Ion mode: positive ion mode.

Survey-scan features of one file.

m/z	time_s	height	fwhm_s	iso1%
714.690	1053	2.9e1	12	-
699.646	1053	1.7e1	4	-
666.690	1053	5.1e1	4	-
621.615	1053	5.0e1	18	-
579.560	1053	4.6e1	6	-
593.585	1053	4.5e1	21	-
304.975	1053	3.5e1	7	-
647.633	1053	3.4e1	8	-
498.495	1053	2.7e1	5	-
587.516	1053	2.6e1	10	-
629.582	1053	2.5e1	10	-
102.087	1053	2.0e1	4	-
170.097	1053	1.2e1	3	-
635.629	1054	5.2e1	9	-
658.626	1054	5.0e1	11	-
702.681	1054	4.4e1	6	-
603.566	1054	3.6e1	6	-
583.595	1054	3.6e1	4	-
537.918	1054	2.9e1	14	-
558.505	1054	2.4e1	12	-
766.749	1054	2.3e1	3	-
519.470	1054	2.0e1	8	-
522.506	1054	4.7e1	6	-
229.141	1054	4.1e1	6	-
511.500	1054	1.9e1	4	-
742.717	1054	1.7e1	5	-
273.169	1055	4.8e1	16	-
572.515	1055	2.6e1	7	-
730.727	1055	2.1e1	5	-
112.086	1055	1.9e1	4	-
696.651	1055	1.6e1	5	-
497.488	1055	1.2e1	4	-
550.532	1055	5.1e1	6	-
551.533	1055	3.6e1	10	-
605.578	1055	3.5e1	5	-
526.529	1055	3.3e1	10	-
715.684	1055	1.8e1	5	-
569.839	1055	1.7e1	3	-
686.645	1056	3.0e1	5	-
186.149	1056	2.7e1	7	-
629.576	1056	2.5e1	5	-
197.980	1056	2.2e1	6	-
102.092	1056	1.4e1	7	-
102.129	1056	3.6e1	5	-
413.270	1056	3.1e1	5	-
546.502	1056	2.8e1	4	-
326.878	1056	2.7e1	13	-
559.385	1056	1.5e1	7	-
136.023	1056	1.3e1	5	-
105.955	1057	5.0e1	6	-
498.506	1057	1.6e1	4	-
512.521	1057	2.7e1	5	-
607.588	1058	3.7e1	5	-
742.887	1058	1.4e1	7	-
650.661	1058	5.0e1	3	-
619.592	1058	3.6e1	5	-
577.546	1058	2.8e1	5	-
938.762	1059	5.0e1	3	-
909.802	1059	3.4e1	8	-
525.523	1059	2.1e1	4	-
1324.760	1059	1.5e1	2	-
1007.760	1059	2.2e1	6	-
721.571	1059	2.2e1	4	-
567.894	1059	2.1e1	4	-
1038.718	1059	2.0e1	4	-
1081.812	1060	4.6e1	8	-
677.677	1060	2.4e1	7	-
215.129	1060	2.2e1	4	-
631.606	1060	2.0e1	4	-
666.817	1060	4.4e1	8	-
1450.745	1060	3.3e1	7	-
1317.706	1060	2.6e1	7	-
665.677	1060	2.4e1	7	-
803.793	1060	2.2e1	5	-
612.654	1060	2.1e1	4	-
217.107	1060	1.9e1	8	-
523.503	1060	1.8e1	5	-
984.855	1060	1.5e1	3	-
1130.277	1060	1.3e1	4	-
1021.657	1061	5.0e1	7	-
1346.684	1061	4.1e1	5	-
1043.818	1061	2.7e1	4	-
431.924	1061	2.6e1	8	-
975.797	1061	2.1e1	4	-
722.419	1061	2.1e1	4	-
1006.751	1061	5.0e1	7	-
609.469	1061	4.5e1	5	-
703.860	1061	3.4e1	6	-
569.595	1061	2.9e1	5	-
645.606	1061	2.6e1	3	-
684.632	1061	2.3e1	3	-
1654.677	1061	2.3e1	5	-
1586.708	1061	2.2e1	3	-
585.513	1061	2.1e1	5	-
1143.750	1061	1.9e1	10	-
555.583	1061	1.9e1	4	-
1246.770	1062	5.1e1	9	-
550.539	1062	4.4e1	3	-
1210.736	1062	3.8e1	10	-
661.645	1062	3.4e1	2	-
